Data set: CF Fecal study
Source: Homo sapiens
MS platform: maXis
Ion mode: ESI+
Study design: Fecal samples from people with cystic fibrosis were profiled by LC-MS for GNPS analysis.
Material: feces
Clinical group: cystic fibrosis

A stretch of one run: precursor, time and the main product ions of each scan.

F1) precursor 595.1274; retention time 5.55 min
102.0665 40
124.0798 64
133.0860 100
146.0932 21
155.0962 24
177.1125 63
221.1376 26
265.1636 25
590.6194 39
590.8687 28
591.1203 33
591.3648 31
591.8661 20
595.1290 23

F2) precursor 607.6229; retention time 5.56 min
102.0670 39
124.0797 28
133.0855 100
155.0980 37
177.1127 60
221.1374 32
335.2169 17
597.8712 19
601.6260 39
601.8776 48
602.1272 40
602.3802 22
603.1141 17
605.8794 25

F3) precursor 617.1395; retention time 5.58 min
102.0671 22
124.0799 36
133.0857 100
146.0936 20
155.0983 17
177.1125 42
221.1373 20
608.6247 16
608.8708 13
612.6290 24
612.8788 35
613.1343 24
613.3863 17
617.1392 37

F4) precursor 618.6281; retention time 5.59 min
102.0669 58
124.0789 40
133.0851 100
146.0929 33
155.0989 23
177.1109 82
221.1378 45
243.1508 31
295.6902 23
612.6315 40
612.8826 57
613.1369 50
613.3818 22
616.8867 44

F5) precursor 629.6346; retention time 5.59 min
102.0657 48
124.0798 49
133.0852 100
146.0928 25
155.0982 24
177.1119 60
221.1360 24
243.1476 19
619.8839 21
623.6329 45
623.8926 57
624.1414 40
624.3890 26
627.8961 69

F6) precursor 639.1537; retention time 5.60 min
102.0671 44
124.0796 37
133.0856 100
146.0932 23
155.0998 15
177.1113 54
221.1372 22
630.3864 15
630.6393 13
634.6459 33
634.8975 47
635.1480 30
635.4020 18
639.1552 64

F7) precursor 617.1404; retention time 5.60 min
102.0664 42
124.0806 38
133.0853 100
146.0908 18
155.0974 43
177.1118 51
221.1388 21
309.1814 17
314.8587 20
612.6346 62
612.8818 25
613.1371 38
613.8792 17
617.1418 39

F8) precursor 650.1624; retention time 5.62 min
102.0668 18
124.0807 23
133.0857 100
146.0942 15
155.0998 22
177.1111 54
221.1372 27
265.1634 13
645.6516 20
645.9016 35
646.1558 32
646.4039 20
646.6556 12
650.1625 41

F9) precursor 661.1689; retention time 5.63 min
102.0668 38
124.0803 45
133.0854 100
146.0936 19
177.1126 79
221.1381 39
652.4091 26
656.6624 42
656.9174 61
657.1584 47
657.4199 21
657.6645 22
657.9047 16
661.1720 82

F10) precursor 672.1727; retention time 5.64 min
102.0672 15
124.0812 33
131.0703 13
133.0855 100
146.0938 22
155.0970 20
177.1130 44
221.1393 18
667.6701 34
667.9179 36
668.1659 26
668.4139 20
668.6669 13
672.1779 65

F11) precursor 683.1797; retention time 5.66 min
102.0675 36
124.0803 29
133.0859 100
146.0947 27
155.0968 26
166.0919 15
175.0978 13
177.1133 39
221.1376 20
678.6696 15
678.9241 45
679.1812 34
679.4244 24
683.1825 66

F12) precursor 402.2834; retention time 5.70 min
144.0989 6
155.1429 10
163.1459 8
181.1612 10
400.2711 5
402.2840 100

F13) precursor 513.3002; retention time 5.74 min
102.0676 10
124.0790 14
133.0856 23
144.0799 12
144.1010 23
146.0933 17
155.0993 13
177.1119 45
199.1222 13
221.1366 30
243.1493 20
265.1632 10
309.1919 11
513.3025 100

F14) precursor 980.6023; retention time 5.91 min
102.0667 12
117.0902 10
124.0794 13
131.0689 15
133.0856 100
146.0930 14
155.0971 17
166.0876 8
175.0944 15
177.1110 54
212.1286 9
221.1369 24
265.1628 14
980.6098 9

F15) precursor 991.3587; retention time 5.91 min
102.0675 12
124.0806 25
133.0851 100
144.0773 12
146.0931 34
155.0977 41
166.0877 13
168.1055 15
175.0953 17
177.1105 81
199.1226 19
219.1223 13
221.1393 21
265.1644 13

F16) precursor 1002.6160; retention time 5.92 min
113.0599 12
124.0790 18
133.0848 100
146.0923 16
155.0963 22
168.1055 11
175.0939 12
177.1107 77
190.1169 16
199.1239 20
221.1374 25
243.1502 12
265.1646 13
1002.6183 26

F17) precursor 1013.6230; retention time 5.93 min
117.0894 13
124.0797 17
133.0849 100
144.0767 17
146.0914 18
155.0984 17
161.1155 11
168.1071 15
175.0950 17
177.1108 82
199.1238 13
221.1381 25
265.1660 16
1013.6342 26

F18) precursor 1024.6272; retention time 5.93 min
117.0915 14
124.0794 16
133.0848 100
146.0928 23
155.0964 17
159.1013 14
168.1049 20
175.0955 13
177.1103 88
199.1247 17
212.1333 13
221.1365 44
265.1640 13
1024.6351 22

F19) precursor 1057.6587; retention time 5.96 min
102.0681 10
117.0893 14
124.0807 22
133.0864 100
146.0939 11
155.0974 18
168.1078 20
177.1127 58
190.1192 11
199.1221 10
212.1317 11
221.1380 30
243.1507 11
309.1924 11

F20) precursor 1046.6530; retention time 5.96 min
102.0676 17
124.0805 21
133.0858 100
146.0939 20
155.0995 29
166.0881 25
168.1073 19
175.0970 18
177.1127 71
199.1256 17
221.1391 39
243.1491 16
265.1638 16
1046.6570 29

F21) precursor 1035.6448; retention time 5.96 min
102.0683 15
124.0794 14
131.0695 13
133.0860 100
134.0916 13
155.0988 17
166.0885 18
168.1069 22
177.1113 67
199.1284 26
221.1390 31
243.1502 13
265.1644 21
1035.6415 14

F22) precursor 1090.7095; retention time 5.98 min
113.0619 14
117.0949 16
124.0842 29
131.0742 27
133.0896 92
134.0940 16
146.0986 14
155.1035 34
168.1114 18
177.1181 100
199.1313 14
221.1434 43
309.1974 21
1090.7098 17

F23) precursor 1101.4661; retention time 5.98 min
124.0841 18
131.0730 19
133.0893 100
146.0973 31
155.1040 21
166.0942 18
175.1008 18
177.1176 89
190.1229 20
199.1333 20
221.1442 49
243.1564 17
265.1710 23
309.1977 18

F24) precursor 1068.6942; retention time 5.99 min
117.0974 13
131.0741 17
133.0894 100
146.0966 15
155.1028 16
157.0923 14
168.1092 11
175.1022 14
177.1174 42
199.1280 11
210.1206 12
221.1447 36
265.1721 14
1068.6875 11

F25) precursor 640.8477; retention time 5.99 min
102.0705 45
124.0837 49
133.0902 100
146.0973 25
155.1032 22
168.1109 11
177.1179 79
190.1255 9
199.1317 20
221.1452 44
243.1594 24
265.1725 24
300.1998 9
309.2006 12

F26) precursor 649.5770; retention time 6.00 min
102.0706 46
124.0841 39
133.0900 100
146.0973 27
155.1032 22
168.1115 15
177.1177 66
199.1304 14
221.1443 29
647.2828 26
647.4269 37
647.5679 25
647.7117 19
647.8524 16

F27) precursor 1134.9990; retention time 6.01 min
131.0753 9
133.0909 100
146.0996 9
159.1054 9
168.1129 11
175.1044 9
177.1194 48
190.1255 9
199.1338 11
212.1434 9
219.1306 8
221.1476 30
243.1600 12
265.1711 12

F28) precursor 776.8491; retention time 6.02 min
102.0709 48
117.0956 16
124.0847 37
133.0909 100
146.0986 29
155.1052 19
168.1143 13
177.1186 72
199.1289 14
221.1470 33
243.1609 21
265.1761 16
335.2242 14
774.5192 21

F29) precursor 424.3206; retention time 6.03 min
145.1058 11
211.1568 15
235.1567 11
245.1617 11
271.1778 16
317.2356 12
335.2483 28
353.2603 100
354.2627 27
355.2741 11
371.2713 45
372.2759 12
389.2818 56
390.2839 13

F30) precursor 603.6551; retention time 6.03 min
102.0710 45
124.0844 43
133.0901 100
146.0977 26
155.1041 18
168.1129 11
177.1183 65
178.1226 8
199.1314 18
221.1444 27
243.1583 17
265.1726 19
295.6990 9
309.2007 8

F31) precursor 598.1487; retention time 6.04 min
102.0711 26
124.0842 28
133.0904 79
146.0981 20
155.1035 13
177.1176 100
190.1260 12
199.1315 22
221.1455 37
243.1579 21
265.1736 26
300.1999 11
309.2010 11
353.2282 11

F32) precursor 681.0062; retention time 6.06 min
102.0684 48
124.0817 38
133.0870 100
146.0941 24
155.1004 22
168.1084 16
177.1134 67
199.1262 17
221.1396 36
243.1522 13
265.1678 20
295.6921 13
309.1945 15
353.2219 13

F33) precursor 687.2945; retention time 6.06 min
102.0683 64
117.0931 30
124.0815 46
133.0879 97
146.0945 35
155.0994 31
177.1139 100
178.1180 14
199.1264 21
221.1415 49
243.1547 34
265.1675 38
295.6935 14
397.2451 15

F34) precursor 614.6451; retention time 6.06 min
102.0682 44
124.0813 32
133.0872 100
146.0941 23
168.1084 15
177.1142 96
190.1215 15
199.1263 31
221.1400 64
243.1535 32
265.1678 22
295.6951 13
309.1928 13
353.2237 16

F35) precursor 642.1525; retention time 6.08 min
102.0668 63
124.0801 43
133.0856 100
146.0925 25
155.0981 13
168.1045 12
177.1119 87
178.1138 10
199.1242 18
221.1378 44
243.1505 18
265.1643 16
295.6915 12
309.1889 11

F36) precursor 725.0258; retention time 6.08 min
102.0675 39
117.0909 21
124.0798 37
131.0701 12
133.0856 100
146.0924 20
155.0983 13
177.1113 53
199.1213 22
221.1380 36
243.1509 19
265.1656 23
295.6877 15
309.1889 12

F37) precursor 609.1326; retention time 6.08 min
102.0675 44
124.0807 25
133.0853 73
146.0927 32
155.0986 22
168.1054 20
177.1121 100
190.1190 23
199.1246 25
221.1383 49
243.1488 24
265.1641 32
295.6915 14
309.1906 16

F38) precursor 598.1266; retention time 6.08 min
102.0669 39
124.0793 42
133.0852 100
146.0935 23
155.0974 23
168.1050 20
177.1115 93
190.1191 16
199.1257 36
221.1382 57
243.1509 35
265.1643 26
287.1745 15
309.1913 17

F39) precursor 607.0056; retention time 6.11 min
102.0672 31
124.0802 27
133.0863 76
146.0934 24
155.0990 26
168.1065 14
177.1125 100
199.1254 33
221.1377 45
243.1513 21
265.1662 31
287.1785 10
300.1925 11
314.8667 10

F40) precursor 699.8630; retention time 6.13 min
102.0676 38
117.0929 18
124.0802 33
133.0853 100
146.0926 24
155.0997 13
166.0881 11
175.0990 16
177.1121 86
199.1258 12
221.1372 30
265.1631 21
295.6880 13
317.7022 15

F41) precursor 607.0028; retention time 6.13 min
102.0669 37
124.0810 32
133.0853 81
146.0926 26
168.1063 17
177.1116 100
188.1024 16
199.1249 32
221.1373 66
243.1488 22
265.1625 30
295.6921 22
300.1914 16
309.1924 19

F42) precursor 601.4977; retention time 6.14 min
102.0665 49
124.0794 56
133.0850 85
146.0925 30
155.0980 24
166.0883 15
168.1045 15
175.0962 16
177.1124 100
199.1220 14
212.1296 15
221.1378 35
295.6889 19
309.1887 17

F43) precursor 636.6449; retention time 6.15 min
102.0666 54
117.0905 18
124.0801 35
133.0860 100
146.0927 44
155.0975 24
168.1052 17
177.1105 51
199.1239 17
221.1361 25
265.1636 16
309.1904 15
426.2667 15
634.6585 15

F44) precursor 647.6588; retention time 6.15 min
102.0660 26
117.0900 13
124.0805 41
133.0843 100
146.0920 30
155.0975 19
168.1043 15
175.0935 15
177.1113 60
199.1220 24
221.1363 45
243.1478 32
265.1635 26
353.2151 17

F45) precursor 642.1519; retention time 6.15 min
102.0671 40
124.0805 46
133.0846 73
146.0919 23
155.0977 31
168.1050 23
177.1115 100
199.1234 20
219.1183 21
221.1381 54
243.1526 37
265.1653 37
309.1927 22
350.7215 19

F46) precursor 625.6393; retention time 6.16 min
102.0674 26
124.0797 36
131.0725 22
133.0851 100
146.0914 39
155.0981 18
177.1111 64
188.1037 13
190.1149 14
199.1234 14
221.1386 54
265.1624 27
621.7679 18
622.2633 13

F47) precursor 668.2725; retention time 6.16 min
102.0658 41
124.0793 32
133.0851 100
134.0906 9
146.0927 42
155.0961 32
177.1103 54
190.1206 12
199.1229 13
221.1369 21
243.1504 13
265.1648 16
666.1311 13
666.2786 10

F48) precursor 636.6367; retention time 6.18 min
102.0681 45
124.0806 47
133.0855 100
134.0891 13
146.0930 32
155.0972 26
177.1114 50
178.1142 12
199.1250 19
221.1378 34
230.1555 13
285.8510 14
291.1895 13
635.0051 15

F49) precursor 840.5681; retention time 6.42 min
355.2634 7
356.2670 6
429.2621 4
431.2790 100
432.2809 26
433.2829 5
819.5872 4
840.5687 14

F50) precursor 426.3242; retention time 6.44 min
145.1008 4
159.1166 5
199.1488 4
213.1633 6
355.2652 100
356.2671 19
373.2761 65
374.2780 16
391.2843 6
426.3224 11

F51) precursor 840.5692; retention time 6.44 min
355.2633 5
356.2673 6
431.2792 100
432.2820 25
840.5692 13

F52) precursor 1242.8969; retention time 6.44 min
355.2643 41
356.2671 8
373.2745 95
374.2775 23
391.2842 13
426.3225 73
427.3237 17
817.5827 32
818.5870 14
819.5877 6
834.6110 100
835.6106 54
836.6136 15
839.5582 6

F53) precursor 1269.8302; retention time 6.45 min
449.2513 5
453.2580 40
454.2648 9
855.5295 11
856.5376 10
857.5370 9
859.5366 4
861.5471 100
862.5491 56
863.5417 18
864.5636 6
1269.8323 37

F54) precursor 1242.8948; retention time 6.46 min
355.2628 40
356.2652 11
373.2752 100
374.2758 20
391.2840 19
426.3229 71
427.3237 18
431.2776 8
799.5720 5
817.5837 22
818.5829 16
834.6099 58
835.6114 36
836.6147 11

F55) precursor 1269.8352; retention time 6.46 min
451.2361 5
453.2586 43
454.2659 20
856.5257 15
857.5396 7
858.5355 5
859.5393 6
861.5491 100
862.5513 46
863.5388 12
864.5470 7
1269.8290 31

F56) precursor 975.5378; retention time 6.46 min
158.9638 23
431.2782 67
432.2801 27
433.2803 12
449.2824 6
453.2616 55
454.2618 20
567.2518 100
568.2545 36
569.2581 10
861.5382 23
862.5627 10
972.6101 5
975.5436 31

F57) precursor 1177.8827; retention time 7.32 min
339.2668 4
357.2797 100
358.2823 31
359.2853 8
375.2909 10
785.5943 47
786.5983 26
787.5959 6
1025.9781 4

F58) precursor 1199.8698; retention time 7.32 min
415.2824 100
416.2810 19
417.2841 8
433.2866 11
434.3012 4
807.5709 29
808.5779 22
809.5775 9

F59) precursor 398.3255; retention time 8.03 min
144.1032 5
339.2530 10
398.3267 100

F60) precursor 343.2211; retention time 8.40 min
95.0875 8
243.2063 6
279.2290 15
293.2459 5
311.2557 6
343.2216 100

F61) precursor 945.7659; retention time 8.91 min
345.2378 100
346.2408 26
645.5032 19
646.5043 9

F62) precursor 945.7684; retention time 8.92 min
345.2389 100
346.2410 16
645.5043 21
646.5062 9

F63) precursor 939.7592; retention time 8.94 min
321.2076 5
339.2218 37
340.2328 7
341.2088 6
345.2391 41
346.2425 11
357.2333 33
358.2350 25
375.2445 24
639.4919 100
640.4955 58
641.4958 16
645.5065 5

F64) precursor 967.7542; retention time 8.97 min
345.2383 100
346.2405 20
667.4878 74
668.4849 22
669.4979 5

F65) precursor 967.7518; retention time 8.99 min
345.2368 100
346.2384 24
667.4857 52
668.4885 38
669.4813 7

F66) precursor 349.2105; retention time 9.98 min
239.2392 6
313.2697 6
331.2896 5
349.2109 100

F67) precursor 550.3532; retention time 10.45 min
117.0542 7
171.0250 10
189.0335 5
231.0491 5
249.0607 9
285.2726 5
341.3011 76
342.3040 24
343.3127 6
383.3140 14
473.2956 5
515.3171 100
516.3224 31
517.3278 15

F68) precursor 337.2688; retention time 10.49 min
335.2537 70
337.2669 100

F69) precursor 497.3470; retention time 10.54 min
494.5625 4
495.5755 11
497.3456 100

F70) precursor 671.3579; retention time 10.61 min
215.0133 4
229.0296 3
243.0417 5
285.2835 3
289.0490 4
331.0602 19
332.0692 5
341.3020 31
342.3091 4
555.3010 8
569.3278 4
611.3388 6
671.3608 100

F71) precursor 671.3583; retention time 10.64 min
133.0872 2
243.0460 3
257.0229 2
289.0507 3
331.0626 17
332.0655 2
341.3040 17
342.3036 6
555.3053 4
556.3228 2
569.3352 3
611.3331 2
633.3640 2
671.3583 100

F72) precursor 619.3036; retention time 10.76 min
104.9913 6
137.0189 7
299.1369 2
329.2419 18
330.2462 4
341.3070 4
342.3086 3
381.2946 2
403.2785 5
477.2747 3
493.3103 3
499.2596 2
509.3051 2
619.3040 100

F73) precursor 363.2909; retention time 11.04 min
149.0210 5
158.9653 57
226.9518 21
294.9431 7
363.2904 100

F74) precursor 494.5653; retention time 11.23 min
158.9607 5
226.9521 6
494.5649 100

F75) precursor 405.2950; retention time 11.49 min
158.9584 3
200.9511 10
317.2447 6
318.2517 4
405.2937 100

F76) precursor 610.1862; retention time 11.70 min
147.0656 20
149.0445 26
200.9528 21
221.0844 42
239.0948 34
267.0005 33
281.0512 42
285.0105 49
299.0624 40
355.0705 100
356.0711 43
357.0688 27
400.9853 15
610.1862 82

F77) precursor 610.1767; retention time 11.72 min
147.0633 17
149.0416 19
221.0811 30
239.0915 29
266.9967 27
281.0465 31
285.0060 29
299.0568 31
336.9218 10
355.0659 100
356.0659 25
357.0630 21
418.9889 12
610.1777 82

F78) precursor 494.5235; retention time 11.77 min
242.2647 3
270.2947 2
494.5256 100

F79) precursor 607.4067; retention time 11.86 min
147.0502 7
149.0293 12
221.0622 19
239.0720 18
266.9733 18
281.0231 17
284.9824 24
299.0332 19
336.8929 8
355.0352 100
356.0346 22
400.9457 7
418.9530 6
577.0699 8

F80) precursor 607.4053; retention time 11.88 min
147.0502 14
149.0290 16
221.0619 24
239.0694 19
266.9717 34
281.0228 23
284.9811 26
299.0302 29
355.0339 100
356.0334 28
400.9425 14
414.9949 9
418.9523 8
577.0696 11

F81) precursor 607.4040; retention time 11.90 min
147.0502 16
149.0284 15
221.0616 32
239.0697 25
266.9724 30
281.0216 30
284.9809 31
299.0306 35
355.0348 100
356.0346 27
400.9444 12
414.9953 9
418.9531 8
577.0668 8

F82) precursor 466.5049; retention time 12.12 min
105.0626 11
135.1118 5
149.1231 5
242.2682 4
247.2231 10
265.2368 11
266.2430 5
297.2598 32
298.2616 13
299.2617 5
466.5064 100

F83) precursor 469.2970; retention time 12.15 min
200.9371 7
242.2639 7
466.5019 62
467.5049 50
469.2947 100

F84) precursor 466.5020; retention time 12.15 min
97.0988 5
105.0629 10
121.0912 5
123.1091 5
135.1082 7
149.1230 8
153.1179 5
247.2247 11
265.2344 28
266.2390 7
297.2580 58
298.2593 23
299.2655 7
466.5024 100

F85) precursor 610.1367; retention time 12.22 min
147.0533 15
149.0329 22
221.0663 30
239.0751 22
266.9777 25
281.0285 25
284.9873 47
285.9886 11
299.0393 29
355.0409 100
356.0424 27
357.0389 21
400.9524 20
610.1365 71

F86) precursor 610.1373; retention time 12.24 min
147.0537 18
149.0331 28
200.9358 16
221.0687 36
239.0756 26
266.9770 30
281.0295 25
284.9871 38
299.0393 32
355.0436 100
356.0438 35
357.0405 20
400.9508 19
610.1371 79

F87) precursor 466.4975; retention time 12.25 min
105.0635 7
200.9288 6
265.2308 7
297.2578 10
466.4972 100

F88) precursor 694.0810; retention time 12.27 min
102.0603 24
124.0706 20
133.0764 67
146.0512 20
149.0851 49
177.0988 58
249.0937 34
293.1185 21
513.3591 17
557.3808 15
688.0679 17
688.3996 25
688.7414 17
694.0790 100

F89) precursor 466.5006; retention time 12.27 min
297.2481 9
298.2658 5
466.5010 100

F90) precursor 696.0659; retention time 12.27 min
102.0599 19
133.0762 50
146.0828 20
149.0858 40
177.0986 36
293.1161 28
513.3538 21
557.3757 22
688.0667 30
688.4033 27
693.7458 100
694.0819 95
694.4134 69
696.0649 22

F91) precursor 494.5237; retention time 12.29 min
242.2257 6
243.2699 3
270.2552 3
270.2972 4
494.5255 100
